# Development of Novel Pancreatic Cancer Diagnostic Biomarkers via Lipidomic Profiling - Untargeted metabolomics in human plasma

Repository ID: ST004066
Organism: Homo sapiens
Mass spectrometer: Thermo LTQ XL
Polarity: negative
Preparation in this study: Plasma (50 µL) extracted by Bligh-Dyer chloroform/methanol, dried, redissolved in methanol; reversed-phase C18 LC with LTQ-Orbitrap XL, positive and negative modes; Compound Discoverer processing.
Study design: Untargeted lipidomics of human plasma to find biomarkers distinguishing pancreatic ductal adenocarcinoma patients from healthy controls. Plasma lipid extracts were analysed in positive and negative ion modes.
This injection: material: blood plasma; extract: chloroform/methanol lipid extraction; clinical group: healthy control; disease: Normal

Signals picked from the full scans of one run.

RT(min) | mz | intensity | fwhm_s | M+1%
2.66 | 173.1 | 6.6e4 | 7 | -
2.67 | 233.2 | 2.5e5 | 8 | -
2.73 | 173.1 | 7.5e4 | 2 | -
2.73 | 229.0 | 5.8e4 | 16 | -
2.74 | 91.0 | 4.6e5 | 5 | -
2.74 | 175.0 | 2.2e5 | 60 | -
2.74 | 238.9 | 1.0e5 | 39 | -
2.74 | 170.9 | 9.9e4 | 45 | -
2.74 | 242.9 | 8.5e4 | 33 | -
2.74 | 232.9 | 6.7e4 | 23 | -
2.74 | 159.0 | 5.4e4 | 20 | -
2.78 | 89.0 | 6.4e4 | 10 | -
2.79 | 173.1 | 7.5e4 | 5 | -
2.79 | 215.2 | 6.6e4 | 5 | -
2.83 | 239.1 | 7.6e4 | 9 | -
2.88 | 309.2 | 6.8e4 | 5 | -
2.94 | 311.2 | 3.4e5 | 11 | 18
2.94 | 249.0 | 9.4e4 | 34 | -
3.09 | 391.3 | 6.0e6 | 6 | 25
3.09 | 427.3 | 1.7e6 | 6 | 25
3.09 | 429.3 | 5.1e5 | 6 | 22
3.09 | 459.3 | 3.0e5 | 8 | -
3.09 | 449.3 | 2.5e5 | 8 | -
3.09 | 454.3 | 1.7e5 | 5 | -
3.13 | 91.0 | 5.0e5 | 17 | -
3.20 | 325.2 | 3.3e5 | 11 | 19
3.20 | 241.2 | 1.1e5 | 5 | -
3.20 | 164.9 | 6.7e4 | 19 | -
3.21 | 293.2 | 2.2e5 | 7 | -
3.22 | 250.1 | 5.7e5 | 6 | 15
3.25 | 242.9 | 7.4e4 | 22 | -
3.26 | 159.0 | 5.7e4 | 8 | -
3.30 | 187.1 | 5.6e4 | 4 | -
3.33 | 323.2 | 5.8e5 | 5 | -
3.33 | 313.1 | 4.0e5 | 5 | -
3.33 | 277.2 | 1.4e5 | 5 | -
3.33 | 315.1 | 1.3e5 | 5 | -
3.36 | 181.0 | 1.8e5 | 79 | -
3.36 | 249.0 | 1.2e5 | 34 | -
3.36 | 238.9 | 9.0e4 | 22 | -
3.38 | 113.0 | 1.1e6 | 85 | -
3.38 | 339.2 | 2.7e5 | 8 | 19
3.38 | 297.2 | 1.5e5 | 7 | -
3.38 | 229.2 | 6.2e4 | 30 | -
3.42 | 159.0 | 4.6e4 | 4 | -
3.49 | 243.2 | 1.0e5 | 24 | -
3.54 | 512.3 | 3.5e5 | 5 | 24
3.54 | 586.3 | 1.9e5 | 5 | -
3.54 | 187.1 | 6.2e4 | 39 | -
3.54 | 502.3 | 6.2e4 | 3 | -
3.55 | 257.2 | 1.0e5 | 39 | -
3.55 | 201.1 | 5.2e4 | 9 | -
3.56 | 498.3 | 1.2e5 | 4 | -
3.57 | 562.3 | 8.3e4 | 4 | -
3.62 | 321.2 | 6.3e4 | 2 | -
3.66 | 473.3 | 8.7e5 | 5 | 27
3.66 | 538.3 | 5.9e5 | 5 | 24
3.66 | 378.2 | 1.9e5 | 5 | -
3.66 | 271.2 | 1.3e5 | 43 | -
3.66 | 173.1 | 1.2e5 | 71 | -
3.66 | 528.3 | 1.0e5 | 3 | -
3.66 | 243.2 | 9.2e4 | 11 | -
3.66 | 269.2 | 6.4e4 | 5 | -
3.74 | 249.1 | 1.6e5 | 5 | -
3.77 | 612.3 | 1.7e5 | 5 | -
3.77 | 285.2 | 1.2e5 | 33 | -
3.78 | 229.2 | 4.9e4 | 3 | -
3.80 | 524.3 | 4.3e5 | 5 | 28
3.80 | 588.3 | 2.9e5 | 5 | 33
3.82 | 500.3 | 3.5e5 | 5 | 25
3.83 | 295.2 | 8.2e4 | 4 | -
3.85 | 564.3 | 1.8e6 | 6 | 30
3.85 | 554.3 | 1.1e5 | 6 | -
3.86 | 476.3 | 8.1e5 | 5 | 24
3.91 | 145.1 | 5.2e4 | 9 | -
3.93 | 379.2 | 4.4e5 | 4 | -
3.93 | 333.2 | 1.1e5 | 4 | -
3.93 | 608.3 | 7.0e4 | 8 | -
3.93 | 542.3 | 6.1e4 | 2 | -
3.94 | 369.2 | 1.3e5 | 4 | -
3.96 | 181.0 | 7.3e4 | 7 | -
3.97 | 103.0 | 8.4e4 | 5 | -
3.98 | 295.2 | 5.6e4 | 2 | -
3.99 | 590.3 | 8.7e4 | 3 | -
4.00 | 566.3 | 1.0e5 | 4 | -
4.02 | 530.3 | 1.4e5 | 14 | -
4.03 | 540.3 | 3.3e6 | 6 | 27
4.04 | 480.3 | 4.5e4 | 4 | -
4.07 | 452.3 | 3.9e5 | 5 | 22
4.08 | 532.3 | 4.6e4 | 5 | -
4.10 | 339.2 | 4.2e5 | 4 | 24
4.11 | 145.1 | 4.7e4 | 5 | -
4.13 | 297.2 | 1.4e5 | 5 | -
4.14 | 566.3 | 1.3e6 | 5 | 29
4.14 | 556.3 | 8.8e4 | 5 | -
4.14 | 313.3 | 8.8e4 | 8 | -
4.15 | 478.3 | 2.9e5 | 5 | 27
4.17 | 301.2 | 2.2e5 | 4 | -
4.19 | 271.2 | 1.0e6 | 4 | 17
4.23 | 175.0 | 6.3e4 | 9 | -
4.24 | 436.3 | 1.7e5 | 4 | -
4.24 | 524.3 | 1.4e5 | 4 | -
4.24 | 103.0 | 1.4e5 | 16 | -
4.24 | 344.0 | 5.4e4 | 7 | -
4.24 | 257.2 | 4.7e4 | 9 | -
4.24 | 238.9 | 4.7e4 | 6 | -
4.28 | 187.1 | 5.5e4 | 13 | -
4.28 | 201.1 | 5.1e4 | 5 | -
4.30 | 554.3 | 1.0e5 | 5 | -
4.30 | 297.2 | 9.1e4 | 6 | -
4.30 | 360.3 | 8.8e4 | 3 | -
4.31 | 465.3 | 1.3e5 | 8 | -
4.31 | 316.9 | 4.5e4 | 2 | -
4.38 | 327.2 | 1.3e6 | 4 | 23
4.38 | 363.2 | 4.3e5 | 4 | 22
4.38 | 365.2 | 1.4e5 | 4 | -
4.38 | 395.2 | 1.1e5 | 4 | -
4.38 | 526.3 | 7.4e4 | 4 | -
4.38 | 735.6 | 8.1e4 | 6 | -
4.40 | 479.4 | 1.5e5 | 8 | -
4.40 | 569.4 | 7.5e4 | 2 | -
4.41 | 659.5 | 1.8e5 | 7 | 41
4.43 | 303.2 | 2.5e5 | 5 | -
4.46 | 349.3 | 1.4e6 | 3 | 18
4.46 | 181.0 | 2.1e5 | 17 | -
4.46 | 249.0 | 1.7e5 | 4 | -
4.46 | 341.3 | 1.5e5 | 14 | -
4.47 | 113.0 | 7.9e5 | 21 | -
4.48 | 359.3 | 3.6e5 | 4 | -
4.49 | 396.2 | 1.1e5 | 3 | -
4.50 | 279.2 | 1.0e6 | 3 | 19
4.50 | 341.3 | 3.0e5 | 4 | 35
4.50 | 327.3 | 2.9e5 | 6 | -
4.50 | 299.3 | 2.7e5 | 4 | -
4.50 | 313.3 | 2.5e5 | 5 | -
4.50 | 325.2 | 1.3e5 | 3 | -
4.50 | 445.3 | 9.0e4 | 3 | -
4.51 | 363.2 | 2.0e5 | 3 | -
4.53 | 480.3 | 5.1e5 | 4 | 20
4.53 | 329.2 | 1.7e5 | 3 | -
4.53 | 558.3 | 1.0e5 | 5 | -
4.54 | 568.4 | 1.6e6 | 6 | 29
4.56 | 169.0 | 5.2e4 | 9 | -
4.57 | 91.0 | 9.7e4 | 12 | -
4.57 | 636.3 | 6.2e4 | 3 | -
4.57 | 250.1 | 4.6e4 | 2 | -
4.59 | 159.1 | 4.9e4 | 4 | -
4.60 | 465.3 | 7.2e5 | 8 | 29
4.60 | 173.1 | 1.2e5 | 9 | -
4.60 | 493.4 | 6.3e4 | 7 | -
4.60 | 243.2 | 4.5e4 | 6 | -
4.63 | 187.1 | 6.5e4 | 8 | -
4.63 | 201.1 | 5.7e4 | 8 | -
4.63 | 229.2 | 5.1e4 | 8 | -
4.67 | 479.3 | 1.1e5 | 5 | -
4.67 | 213.0 | 7.9e4 | 12 | -
4.68 | 299.3 | 2.9e5 | 7 | 21
4.68 | 103.0 | 8.7e4 | 7 | -
4.71 | 363.3 | 1.3e5 | 2 | -
4.73 | 464.3 | 9.0e4 | 4 | -
4.74 | 355.3 | 2.5e5 | 4 | -
4.74 | 313.3 | 1.2e5 | 10 | -
4.74 | 441.3 | 1.0e5 | 2 | -
4.74 | 507.4 | 8.4e4 | 9 | -
4.74 | 339.3 | 7.9e4 | 5 | -
4.74 | 297.2 | 7.7e4 | 4 | -
4.74 | 327.3 | 3.9e5 | 5 | 19
4.74 | 255.2 | 3.7e5 | 3 | -
4.74 | 325.3 | 8.7e4 | 3 | -
4.74 | 353.3 | 8.4e4 | 10 | -
4.75 | 316.9 | 1.2e5 | 13 | -
4.78 | 113.0 | 1.3e6 | 13 | -
4.78 | 393.3 | 1.1e5 | 3 | -
4.80 | 249.0 | 2.9e5 | 13 | -
4.81 | 369.3 | 2.1e5 | 12 | -
4.81 | 493.3 | 1.8e5 | 5 | -
4.81 | 344.0 | 1.0e5 | 13 | -
4.81 | 409.4 | 9.7e4 | 3 | -
4.81 | 381.3 | 7.6e4 | 9 | -
4.81 | 367.3 | 7.5e4 | 7 | -
4.82 | 281.2 | 1.4e6 | 3 | 19
4.82 | 181.0 | 3.5e5 | 12 | -
4.82 | 327.3 | 2.9e5 | 4 | -
4.82 | 383.4 | 1.3e5 | 13 | -
4.82 | 139.0 | 7.4e4 | 15 | -
4.83 | 317.2 | 1.4e5 | 5 | -
4.83 | 297.2 | 1.0e5 | 3 | -
4.84 | 397.4 | 9.6e4 | 5 | -
4.84 | 344.3 | 7.8e4 | 2 | -
4.87 | 334.3 | 2.0e5 | 4 | -
4.87 | 393.3 | 2.0e5 | 4 | -
4.90 | 229.2 | 6.5e4 | 4 | -
4.90 | 243.2 | 5.4e4 | 3 | -
4.90 | 257.2 | 5.0e4 | 3 | -
4.91 | 173.1 | 1.1e5 | 21 | -
4.91 | 187.1 | 7.2e4 | 22 | -
4.96 | 377.3 | 1.7e6 | 5 | 22
4.96 | 379.3 | 5.4e5 | 5 | 19
4.96 | 387.3 | 3.5e5 | 4 | 22
4.96 | 404.3 | 2.7e5 | 6 | 21
